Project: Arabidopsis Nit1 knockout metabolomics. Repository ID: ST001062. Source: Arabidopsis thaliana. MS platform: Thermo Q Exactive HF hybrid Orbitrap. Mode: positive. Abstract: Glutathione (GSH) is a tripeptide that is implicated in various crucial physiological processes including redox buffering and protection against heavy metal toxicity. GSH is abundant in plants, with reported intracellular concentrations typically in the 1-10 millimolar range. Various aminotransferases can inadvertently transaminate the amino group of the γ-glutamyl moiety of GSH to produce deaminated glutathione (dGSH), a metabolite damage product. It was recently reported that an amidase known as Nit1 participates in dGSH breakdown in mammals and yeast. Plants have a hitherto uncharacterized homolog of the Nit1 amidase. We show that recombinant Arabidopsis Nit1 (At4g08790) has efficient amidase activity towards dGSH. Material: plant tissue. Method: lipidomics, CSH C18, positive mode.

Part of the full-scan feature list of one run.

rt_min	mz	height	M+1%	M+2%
0.07	141.0005	3.0e6	-	-
0.30	149.0235	2.7e6	-	-
0.38	202.1260	4.2e6	-	-
0.38	436.1426	1.0e6	-	-
0.38	212.0587	4.5e6	-	-
0.38	237.0692	3.3e6	-	-
0.38	160.0757	3.2e6	-	-
0.38	149.0234	2.9e6	-	-
0.38	258.1100	2.2e6	-	-
0.38	400.1459	2.1e6	-	-
0.38	236.1677	2.1e6	-	-
0.38	741.2240	2.0e6	-	-
0.38	365.1056	1.4e6	-	-
0.39	257.1166	3.9e6	-	-
0.39	194.0849	3.6e6	-	-
0.39	360.1503	3.2e6	-	-
0.39	299.1162	2.3e6	-	-
0.39	611.1612	2.2e6	-	-
0.39	191.1026	2.0e6	-	-
0.39	213.0904	1.7e6	-	-
0.39	433.1130	1.7e6	31	-
0.39	283.1322	1.5e6	-	-
0.39	137.0631	1.5e6	-	-
0.39	625.1767	1.4e6	-	-
0.39	268.1039	1.2e6	-	-
0.39	236.1315	1.2e6	-	-
0.39	198.0971	1.2e6	-	-
0.39	180.0690	9.4e5	-	-
0.39	320.1340	8.9e5	-	-
0.39	570.2186	6.7e5	-	-
0.39	287.0556	6.2e5	-	-
0.39	428.1770	5.5e5	-	-
0.39	160.0969	5.5e5	-	-
0.39	145.0497	5.5e5	-	-
0.39	398.1670	5.5e5	-	-
0.39	321.1158	5.3e5	-	-
0.39	353.1347	5.3e5	-	-
0.39	185.0325	5.1e6	-	-
0.39	332.1341	4.9e6	-	-
0.39	404.1554	4.8e6	14	-
0.39	411.1054	4.7e6	19	34
0.39	381.0800	4.0e6	-	-
0.39	360.1656	3.8e6	17	-
0.39	330.1185	3.5e6	-	-
0.39	813.2582	3.3e6	-	-
0.39	808.3032	3.0e6	44	13
0.39	633.1211	2.7e6	-	-
0.39	321.0953	2.4e6	-	-
0.39	193.1259	2.1e6	-	-
0.39	203.0527	1.9e6	-	-
0.39	313.0320	1.8e6	-	-
0.39	158.0813	1.8e6	-	-
0.39	535.1816	1.6e6	33	-
0.39	591.1475	1.6e6	-	-
0.39	319.0793	1.6e6	-	-
0.39	163.0754	1.6e6	-	-
0.39	180.0867	1.3e6	-	-
0.39	390.1759	1.3e6	-	-
0.39	365.1210	1.2e6	-	-
0.39	282.1548	1.1e6	-	-
0.39	380.0790	1.0e6	-	-
0.39	355.1788	9.9e5	-	-
0.39	540.2445	9.0e5	-	-
0.39	377.0747	8.3e5	-	-
0.39	193.0861	8.1e5	-	-
0.39	487.1925	8.0e5	-	-
0.39	373.1282	7.9e5	-	-
0.39	169.0585	7.6e5	-	-
0.39	437.0782	7.0e5	-	-
0.39	532.0747	6.7e5	-	-
0.39	365.0662	6.4e5	-	-
0.39	371.0746	5.7e5	-	-
0.39	307.0793	5.5e5	-	-
0.39	508.1223	5.2e5	-	-
0.40	143.0817	4.6e6	4	-
0.40	219.0267	4.4e6	-	-
0.40	558.2814	4.2e6	37	-
0.40	409.1108	4.0e6	25	-
0.40	393.1347	2.8e6	19	28
0.40	303.0843	2.7e6	-	-
0.40	254.1613	2.6e6	-	-
0.40	373.0796	2.3e6	18	-
0.40	146.0925	2.3e6	-	-
0.40	240.8663	2.3e6	-	-
0.40	178.1262	2.1e6	-	-
0.40	362.0639	1.9e6	29	-
0.40	372.9273	1.8e6	-	-
0.40	617.1261	1.7e6	-	-
0.40	379.0429	1.5e6	-	-
0.40	291.0842	1.5e6	-	-
0.40	364.0829	1.3e6	-	-
0.40	338.0639	1.3e6	-	-
0.40	341.8181	1.2e6	-	-
0.40	799.2213	1.2e6	-	-
0.40	150.0066	9.8e5	-	-
0.40	150.0949	9.4e5	-	-
0.40	356.9534	8.8e5	-	-
0.40	480.1269	8.6e5	-	-
0.40	261.1559	8.5e5	-	-
0.40	299.0531	7.1e5	-	-
0.40	561.1744	6.7e5	53	-
0.40	491.1317	6.3e5	-	-
0.40	649.1166	5.8e5	-	-
0.40	370.1217	5.8e5	-	-
0.40	401.1110	5.7e5	-	-
0.40	189.1348	5.5e5	-	-
0.41	317.1152	4.9e6	24	-
0.41	223.8762	3.1e6	-	-
0.41	222.9883	2.1e6	-	-
0.41	256.0018	2.0e6	-	-
0.41	307.8375	1.9e6	-	-
0.41	538.1328	1.9e6	-	-
0.41	307.1766	1.9e6	-	-
0.41	355.9371	1.7e6	-	-
0.41	190.9120	1.1e6	-	-
0.41	554.9912	7.1e5	-	-
0.41	225.8743	6.0e5	-	-
0.41	416.9990	5.6e5	-	-
0.41	379.1192	5.3e5	-	-
0.41	290.8474	4.9e6	-	-
0.41	206.8861	4.0e6	-	-
0.41	274.8734	2.6e6	-	-
0.41	132.1263	2.5e6	-	-
0.41	145.1449	1.9e6	-	-
0.41	230.0977	1.7e6	-	-
0.41	202.0300	1.4e6	-	-
0.41	122.9246	1.4e6	-	-
0.41	174.0351	1.3e6	-	-
0.41	188.1758	1.3e6	-	-
0.41	208.9727	1.2e6	-	-
0.41	133.0608	1.1e6	-	-
0.41	150.0775	1.1e6	-	-
0.41	291.1816	1.0e6	-	-
0.41	213.0750	1.0e6	-	-
0.41	509.1191	7.7e5	-	-
0.41	156.0422	7.3e5	-	-
0.41	189.1598	6.7e5	-	-
0.41	241.9980	5.9e5	-	-
0.41	208.0139	5.1e5	-	-
0.41	201.0889	5.1e5	-	-
0.42	132.1020	2.2e6	-	-
0.42	148.1140	1.9e6	-	-
0.42	233.1320	1.3e6	-	-
0.42	147.0475	1.3e6	-	-
0.42	164.0741	9.7e5	-	-
0.42	233.0792	9.0e5	-	-
0.42	189.0525	9.0e5	-	-
0.42	130.0977	8.9e5	-	-
0.42	188.0707	7.9e5	-	-
0.43	163.1230	5.2e6	-	-
0.43	166.0864	5.1e6	12	-
0.43	170.0037	2.8e6	-	-
0.43	198.0350	2.3e6	-	-
0.43	132.0477	2.1e6	-	-
0.43	220.1181	1.9e6	-	-
0.43	151.0353	1.6e6	-	-
0.43	205.0973	1.1e6	-	-
0.43	168.0455	1.0e6	-	-
0.43	139.0503	8.9e5	-	-
0.43	170.0663	8.4e5	-	-
0.43	136.0619	8.3e5	-	-
0.43	129.0370	5.0e6	-	-
0.43	191.1214	2.2e6	-	-
0.43	277.0324	1.2e6	-	-
0.43	305.0999	1.2e6	-	-
0.43	229.0376	8.5e5	-	-
0.43	195.1231	6.4e5	-	-
0.44	200.0739	9.5e5	-	-
0.44	147.0631	9.2e5	-	-
0.44	275.0430	8.1e5	-	-
0.45	259.0481	4.3e6	12	-
0.45	392.0744	3.4e6	21	-
0.45	358.1133	2.1e6	13	-
0.45	427.1734	1.4e6	-	-
0.45	344.0533	1.3e6	-	-
0.45	439.1364	1.1e6	-	-
0.45	226.0663	9.7e5	-	-
0.45	371.1466	8.2e5	-	-
0.45	387.1417	7.8e5	-	-
0.45	423.1415	7.3e5	-	-
0.45	483.1074	6.4e5	-	-
0.45	319.1153	6.3e5	-	-
0.45	389.1576	6.1e5	-	-
0.45	437.1211	6.1e5	-	-
0.45	323.0530	6.0e5	-	-
0.45	366.2125	5.3e5	-	-
0.45	379.0961	5.2e5	-	-
0.45	407.1470	5.2e5	-	-
0.45	397.1263	5.2e5	-	-
0.45	559.2884	5.1e6	34	-
0.45	191.1431	4.9e6	13	-
0.45	829.2325	4.6e6	42	18
0.45	808.3031	4.5e6	38	-
0.45	209.1537	4.4e6	14	-
0.45	221.0922	4.3e6	12	-
0.45	239.0915	4.0e6	15	-
0.45	575.1763	3.9e6	30	-
0.45	371.2066	3.6e6	19	-
0.45	387.2015	3.5e6	21	-
0.45	369.1184	2.8e6	-	-
